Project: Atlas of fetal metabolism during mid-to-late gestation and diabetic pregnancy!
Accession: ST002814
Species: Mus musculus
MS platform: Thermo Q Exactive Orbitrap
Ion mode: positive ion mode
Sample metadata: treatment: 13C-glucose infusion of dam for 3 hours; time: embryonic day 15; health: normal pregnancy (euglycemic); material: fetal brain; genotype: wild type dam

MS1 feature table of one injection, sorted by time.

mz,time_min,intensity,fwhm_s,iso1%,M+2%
478.740,19.00,4.0e4,48,-,-
172.919,19.00,3.7e4,78,-,-
676.654,19.00,3.3e4,58,-,-
94.940,19.00,3.1e4,24,-,-
94.905,19.00,3.0e4,27,-,-
722.679,19.00,2.9e4,54,-,-
678.652,19.00,2.5e4,51,33,33
176.812,19.00,2.4e4,37,-,-
860.592,19.00,2.2e4,37,36,67
822.636,19.00,2.1e4,44,-,-
740.652,19.00,2.0e4,51,66,66
94.933,19.00,1.9e4,24,-,-
776.609,19.00,1.8e4,47,-,-
176.864,19.00,1.7e4,30,-,-
700.665,19.00,1.6e4,27,-,-
724.679,19.00,1.5e4,51,-,-
838.610,19.00,1.5e4,54,-,-
578.696,19.00,1.5e4,54,-,-
216.909,19.00,1.4e4,78,-,-
380.782,19.00,1.3e4,24,-,-
598.679,19.00,1.3e4,61,-,-
420.750,19.00,1.3e4,68,-,-
618.689,19.00,1.3e4,27,-,-
734.669,19.00,1.2e4,37,-,-
691.679,19.00,1.2e4,37,-,-
711.656,19.00,1.1e4,41,-,-
318.782,19.00,1.1e4,24,-,-
669.666,19.00,1.1e4,41,-,-
946.571,19.00,1.0e4,41,-,-
682.661,19.00,1.0e4,34,-,-
599.711,19.00,9.4e3,47,-,-
710.656,19.00,9.0e3,41,-,-
200.920,19.00,8.1e3,34,-,-
751.643,19.00,6.7e3,24,-,-
600.677,19.00,5.8e3,24,-,-
277.094,19.06,7.3e4,78,17,-
760.635,19.06,3.5e4,51,34,68
576.698,19.06,2.8e4,58,-,-
94.939,19.06,2.3e4,27,-,-
153.957,19.06,2.0e4,99,-,-
94.954,19.06,2.0e4,27,-,-
650.688,19.06,1.3e4,41,-,-
692.679,19.06,1.3e4,37,-,-
876.565,19.06,1.2e4,51,-,-
840.609,19.06,1.1e4,51,63,-
649.688,19.06,1.1e4,41,-,-
753.648,19.06,1.0e4,20,-,-
614.653,19.06,9.1e3,48,-,-
698.634,19.06,9.0e3,51,-,-
591.723,19.06,8.7e3,48,-,-
880.564,19.06,7.1e3,20,-,-
212.063,19.12,2.6e4,103,-,-
842.611,19.12,1.6e4,31,-,-
778.608,19.12,1.4e4,47,-,-
245.978,19.12,1.3e4,31,-,-
350.006,19.12,9.8e3,34,-,-
250.007,19.12,9.4e3,58,-,-
611.701,19.12,9.4e3,54,-,-
962.545,19.12,9.1e3,48,-,-
392.286,19.12,6.6e3,478,-,-
800.588,19.17,8.6e3,51,-,-
752.645,19.17,8.1e3,44,-,-
101.071,19.23,5.6e3,121,-,-
129.066,19.23,5.3e3,27,-,-
134.081,19.23,5.1e3,110,-,-
212.068,19.34,6.7e3,17,-,-
600.709,19.46,6.9e3,41,-,-
198.006,19.46,5.9e3,34,-,-
124.041,19.51,5.8e3,24,-,-
112.076,19.51,5.3e3,37,-,-
156.980,19.51,4.5e3,17,-,-
536.667,19.57,9.9e3,34,-,-
200.183,19.57,7.5e3,196,-,-
500.699,19.57,6.4e3,20,-,-
284.293,19.57,5.9e3,13,-,-
374.774,19.63,9.8e3,27,-,-
166.143,19.63,5.6e3,193,-,-
122.096,19.63,5.0e3,76,-,-
234.864,19.68,3.2e4,34,-,-
254.864,19.68,3.1e4,44,-,-
336.809,19.68,2.2e4,41,-,-
290.831,19.68,2.1e4,37,-,-
418.754,19.68,1.4e4,37,-,-
387.962,19.68,9.0e3,27,-,-
456.720,19.68,7.3e3,27,-,-
218.182,19.68,6.6e3,214,-,-
228.885,19.68,5.6e3,30,-,-
522.691,19.68,5.4e3,20,-,-
200.200,19.68,5.3e3,30,-,-
145.018,19.74,1.9e4,224,-,-
372.776,19.74,1.7e4,41,-,-
332.787,19.74,1.4e4,37,-,-
454.722,19.74,1.3e4,37,-,-
174.895,19.74,1.3e4,55,-,-
292.829,19.74,9.8e3,34,-,-
520.692,19.74,9.4e3,44,-,-
402.781,19.74,7.3e3,37,-,-
198.898,19.74,7.0e3,27,-,-
256.862,19.74,6.5e3,24,-,-
447.345,19.74,6.3e3,117,-,-
280.843,19.74,5.9e3,23,-,-
250.842,19.79,2.8e4,41,-,-
356.802,19.79,1.8e4,37,-,-
320.835,19.79,1.4e4,48,-,-
332.840,19.79,1.1e4,34,-,-
212.077,19.79,1.0e4,37,-,-
376.801,19.79,6.9e3,14,-,-
136.105,19.79,6.1e3,196,-,-
250.806,19.79,5.0e3,27,-,-
152.920,19.85,3.3e4,82,-,-
194.876,19.85,2.8e4,85,-,-
274.857,19.85,2.4e4,30,-,-
438.748,19.85,1.6e4,37,-,-
236.862,19.85,1.2e4,44,-,-
212.851,19.85,1.2e4,44,-,-
154.917,19.85,9.2e3,75,-,-
276.855,19.85,9.1e3,20,-,-
358.800,19.85,7.3e3,34,-,-
440.746,19.85,7.3e3,20,-,-
235.902,19.85,6.9e3,27,-,-
536.163,19.85,5.0e3,193,-,-
232.117,19.85,4.7e3,24,-,-
277.198,19.85,4.4e3,17,-,-
218.891,19.91,3.9e4,31,14,31
238.890,19.91,2.2e4,34,-,-
142.026,19.91,1.7e4,75,-,-
316.814,19.91,1.5e4,27,-,-
250.896,19.91,1.2e4,34,-,-
422.774,19.91,1.0e4,20,-,-
410.818,19.91,8.7e3,20,-,-
244.882,19.91,8.2e3,24,-,-
212.911,19.91,7.5e3,27,-,-
428.821,19.91,7.5e3,17,-,-
282.880,19.91,7.2e3,20,-,-
504.719,19.91,6.8e3,13,-,-
294.885,19.91,6.7e3,17,-,-
342.826,19.91,6.3e3,20,-,-
360.828,19.91,6.2e3,14,-,-
192.159,19.91,5.1e3,55,-,-
94.065,19.91,5.0e3,173,-,-
258.883,19.96,2.0e4,28,-,-
211.956,19.96,1.2e4,38,-,-
328.864,19.96,1.0e4,28,-,-
366.820,19.96,1.0e4,20,-,-
394.844,19.96,9.9e3,24,-,-
316.867,19.96,9.0e3,17,-,-
200.935,19.96,8.8e3,31,-,-
371.988,19.96,7.7e3,20,-,-
215.969,19.96,5.8e3,14,-,-
328.873,19.96,5.5e3,14,-,-
209.068,20.02,5.4e4,99,-,-
212.013,20.02,3.4e4,83,-,-
266.865,20.02,2.4e4,28,-,-
234.869,20.02,2.4e4,24,-,-
156.945,20.02,2.3e4,45,-,-
196.878,20.02,1.5e4,24,-,-
234.922,20.02,1.3e4,35,-,-
300.840,20.02,1.2e4,28,-,-
235.956,20.02,1.0e4,38,-,-
356.014,20.02,5.6e3,21,-,-
152.923,20.02,5.6e3,21,-,-
296.882,20.02,4.8e3,17,-,-
178.902,20.08,2.1e4,42,-,-
272.032,20.08,2.0e4,41,-,-
146.925,20.08,1.6e4,35,-,-
222.916,20.08,1.4e4,31,-,-
158.921,20.08,1.3e4,42,-,-
228.006,20.08,8.8e3,42,-,-
244.924,20.08,7.7e3,31,-,-
212.940,20.08,7.5e3,31,-,-
278.911,20.08,7.5e3,31,-,-
500.867,20.08,5.8e3,18,-,-
214.935,20.08,5.5e3,17,-,-
182.948,20.08,5.4e3,17,-,-
322.902,20.08,5.1e3,18,-,-
136.112,20.08,4.2e3,31,-,-
184.919,20.14,5.3e4,35,-,-
136.946,20.14,2.7e4,42,-,-
289.933,20.14,1.2e4,45,-,-
356.888,20.14,1.2e4,32,-,-
180.903,20.14,1.1e4,42,-,-
204.915,20.14,1.0e4,28,-,-
212.069,20.14,8.6e3,38,-,-
290.917,20.14,6.9e3,35,-,-
227.199,20.14,6.0e3,69,-,-
138.944,20.14,5.6e3,17,-,-
127.075,20.14,4.8e3,38,-,-
202.917,20.20,4.0e4,35,-,-
212.103,20.20,3.4e4,35,-,-
218.895,20.20,2.9e4,42,-,-
242.909,20.20,1.8e4,38,-,-
312.899,20.20,1.5e4,32,-,-
250.891,20.20,1.3e4,32,-,-
219.929,20.20,1.2e4,35,-,-
378.871,20.20,9.2e3,73,-,-
308.881,20.20,8.8e3,52,-,-
390.876,20.20,7.8e3,35,-,-
312.890,20.20,6.7e3,25,-,-
438.837,20.20,5.7e3,45,-,-
201.159,20.20,4.9e3,52,-,-
175.118,20.25,6.4e3,59,-,-
276.885,20.25,5.4e3,25,-,-
180.101,20.25,4.8e3,52,-,-
230.174,20.25,4.5e3,49,-,-
284.866,20.32,9.8e3,42,-,-
300.193,20.32,7.7e3,93,-,-
118.072,20.32,4.2e3,45,-,-
176.128,20.32,4.0e3,32,-,-
212.104,20.37,5.0e4,121,-,-
212.060,20.37,4.7e4,97,-,-
212.081,20.37,2.5e4,190,-,-
212.122,20.37,1.1e4,152,-,-
274.935,20.37,5.1e3,45,-,-
150.026,20.37,4.4e3,41,-,-
168.945,20.43,3.9e4,179,-,-
206.943,20.43,1.2e4,156,-,-
212.050,20.43,9.7e3,83,-,-
250.932,20.43,6.6e3,142,-,-
212.074,20.49,2.1e4,35,-,-
212.136,20.49,2.0e4,111,-,-
296.917,20.49,4.6e3,45,-,-
164.929,20.54,1.6e4,169,-,-
262.937,20.54,8.7e3,152,-,-
148.096,20.54,7.5e3,227,-,-
306.927,20.54,6.8e3,145,-,-
198.016,20.54,5.5e3,59,-,-
118.082,20.54,4.1e3,24,-,-
384.904,20.61,6.4e3,152,-,-
139.075,20.61,5.4e3,97,-,-
189.122,20.61,5.2e3,55,-,-
212.173,20.66,1.3e4,73,-,-
215.102,20.66,8.5e3,203,-,-
422.862,20.66,6.8e3,152,-,-
258.927,20.66,6.3e3,141,-,-
110.060,20.66,5.1e3,63,-,-
135.080,20.66,4.9e3,63,-,-
284.919,20.66,4.6e3,28,-,-
340.914,20.72,1.6e4,172,-,-
228.950,20.72,1.3e4,159,-,-
362.896,20.72,1.0e4,152,-,-
102.013,20.72,8.1e3,203,-,-
292.907,20.72,7.2e3,149,-,-
187.944,20.72,6.3e3,152,-,-
221.023,20.78,5.0e3,42,-,-
299.955,20.78,4.8e3,31,-,-
263.960,20.78,4.8e3,73,-,-
142.948,20.83,2.3e4,176,-,-
437.896,20.83,5.6e3,110,-,-
484.893,20.83,4.9e3,69,-,-
384.219,20.83,4.4e3,49,-,-
218.948,20.89,2.3e4,163,-,-
337.939,20.89,9.4e3,149,-,-
308.090,20.89,9.2e3,159,-,-
406.886,20.89,7.3e3,148,-,-
278.927,20.89,6.8e3,145,-,-
161.998,20.89,5.2e3,118,-,-
120.023,20.95,1.6e4,207,-,-
223.953,20.95,8.8e3,152,-,-
321.911,20.95,7.1e3,159,-,-
89.071,20.95,4.9e3,59,-,-
142.005,21.01,2.9e4,159,-,-
178.968,21.01,1.8e4,148,-,-
300.922,21.01,1.1e4,165,-,-
423.181,21.01,8.6e3,145,-,-
382.199,21.01,7.8e3,135,-,-
106.972,21.01,5.9e3,121,-,-
358.887,21.01,5.6e3,87,-,-
188.164,21.01,5.2e3,52,-,-
137.025,21.01,4.8e3,56,-,-
101.060,21.01,4.8e3,107,-,-
187.107,21.01,4.5e3,80,-,-
206.138,21.01,4.3e3,76,-,-
275.977,21.01,3.9e3,28,-,-
180.044,21.07,3.0e4,213,-,-
217.949,21.07,7.5e3,145,-,-
100.024,21.07,6.0e3,163,-,-
188.091,21.07,5.7e3,203,-,-
354.034,21.07,5.1e3,128,-,-
140.971,21.13,3.6e4,156,-,-
203.955,21.13,2.5e4,165,-,-
296.925,21.13,2.4e4,169,-,-
212.114,21.13,2.2e4,28,-,-
212.070,21.13,1.8e4,21,-,-
156.002,21.13,1.2e4,152,-,-
184.961,21.13,1.0e4,156,-,-
180.963,21.13,8.0e3,156,-,-
200.950,21.13,6.3e3,131,-,-
267.975,21.13,5.7e3,111,-,-
224.940,21.13,5.1e3,73,-,-
217.006,21.13,4.9e3,128,-,-
342.168,21.13,4.7e3,62,-,-
116.107,21.13,4.5e3,52,-,-
242.998,21.13,4.0e3,45,-,-
198.000,21.18,3.2e4,179,-,-
212.117,21.18,1.6e4,21,-,-
162.070,21.18,7.2e3,189,-,-
176.127,21.18,6.0e3,114,-,-
304.954,21.18,5.3e3,69,-,-
84.045,21.18,4.6e3,83,-,-
175.118,21.18,4.2e3,31,-,-
219.982,21.24,3.7e4,169,-,-
212.130,21.24,3.7e4,48,-,-
215.973,21.24,1.7e4,155,-,-
203.006,21.24,1.0e4,152,-,-
112.051,21.24,4.4e3,83,-,-
144.043,21.30,6.7e3,159,-,-
100.039,21.30,4.6e3,52,-,-
264.933,21.36,6.6e3,142,-,-
113.071,21.36,5.1e3,186,-,-
193.143,21.36,4.4e3,14,-,-
359.920,21.47,1.1e4,149,-,-
195.982,21.53,3.6e4,163,-,-
212.011,21.53,3.6e4,119,-,-
247.982,21.53,1.9e4,155,-,-
201.972,21.53,6.8e3,142,-,-
257.966,21.53,5.8e3,117,-,-
179.010,21.53,5.2e3,107,-,-
419.913,21.53,4.7e3,38,-,-
280.910,21.53,4.2e3,66,-,-
197.016,21.59,7.4e4,176,-,-
325.959,21.59,8.5e3,145,-,-
312.999,21.59,7.1e3,138,-,-
212.180,21.59,7.0e3,35,-,-
274.958,21.59,6.0e3,135,-,-
341.936,21.59,4.8e3,52,-,-
101.071,21.59,3.9e3,38,-,-
273.959,21.64,4.7e4,172,-,-
166.064,21.64,2.6e4,190,-,-
277.972,21.64,5.3e3,107,-,-
375.924,21.64,4.9e3,82,-,-
175.989,21.64,4.2e3,38,-,-
201.148,21.64,3.8e3,28,-,-
119.039,21.70,1.3e5,217,-,-
212.062,21.70,4.7e4,65,-,-
161.050,21.70,5.0e3,118,-,-
212.014,21.76,3.0e4,24,-,-
165.067,21.76,1.9e4,196,-,-
157.028,21.76,1.2e4,180,-,-
216.047,21.76,7.0e3,152,-,-
198.096,21.76,6.0e3,176,-,-
447.345,21.76,4.6e3,18,-,-
154.086,21.76,4.4e3,62,-,-
212.137,21.82,1.9e4,66,-,-
298.920,21.82,5.7e3,145,-,-
274.943,21.88,1.5e4,175,-,-
198.961,21.88,1.2e4,152,-,-
261.945,21.88,7.9e3,152,-,-
219.988,21.88,6.8e3,149,-,-
122.096,21.88,5.3e3,104,-,-
124.043,21.88,5.0e3,111,-,-
150.026,21.88,4.6e3,48,-,-
212.130,21.93,4.4e4,48,-,-
180.002,21.93,9.5e3,152,-,-
118.005,21.93,6.4e3,148,-,-
140.021,21.93,6.1e3,155,-,-
360.901,21.93,5.4e3,118,-,-
304.986,21.93,4.9e3,69,-,-
419.913,21.93,4.9e3,44,-,-
213.147,21.93,4.3e3,41,-,-
189.122,21.93,4.3e3,18,-,-
245.019,21.99,1.0e4,152,-,-
335.905,21.99,4.5e3,65,-,-
212.177,22.05,4.2e4,73,-,-
125.038,22.05,1.5e4,190,-,-
174.013,22.05,9.4e3,145,-,-
219.970,22.05,8.1e3,141,-,-
271.089,22.05,7.8e3,135,-,-
155.990,22.05,6.8e3,148,-,-
134.081,22.05,6.6e3,79,-,-
299.955,22.05,5.9e3,73,-,-
224.940,22.05,5.0e3,41,-,-
171.120,22.05,4.9e3,148,-,-
263.960,22.05,4.7e3,41,-,-
163.029,22.10,2.0e4,217,-,-
203.993,22.10,1.0e4,155,-,-
199.979,22.10,9.9e3,159,-,-
162.076,22.10,8.7e3,231,-,-
88.058,22.10,5.8e3,210,-,-
254.062,22.10,5.7e3,135,-,-
137.080,22.10,5.0e3,45,-,-
184.056,22.10,4.4e3,31,-,-
166.046,22.16,9.1e4,227,-,-
174.000,22.16,2.8e4,155,-,-
250.993,22.16,2.8e4,172,-,-
251.977,22.16,1.7e4,179,-,-
95.040,22.16,1.3e4,169,-,-
122.970,22.16,5.5e3,141,-,-
182.028,22.16,4.8e3,45,-,-
161.050,22.16,4.4e3,17,-,-
201.029,22.16,4.4e3,31,-,-
384.219,22.16,4.2e3,41,-,-
173.016,22.22,2.8e4,159,-,-
124.041,22.22,1.3e4,176,-,-
196.966,22.22,1.3e4,159,-,-
162.045,22.22,1.2e4,227,-,-
260.997,22.22,1.0e4,152,-,-
259.962,22.22,8.3e3,145,-,-
218.984,22.22,7.0e3,138,-,-
159.007,22.22,6.9e3,107,-,-
125.019,22.22,6.3e3,186,-,-
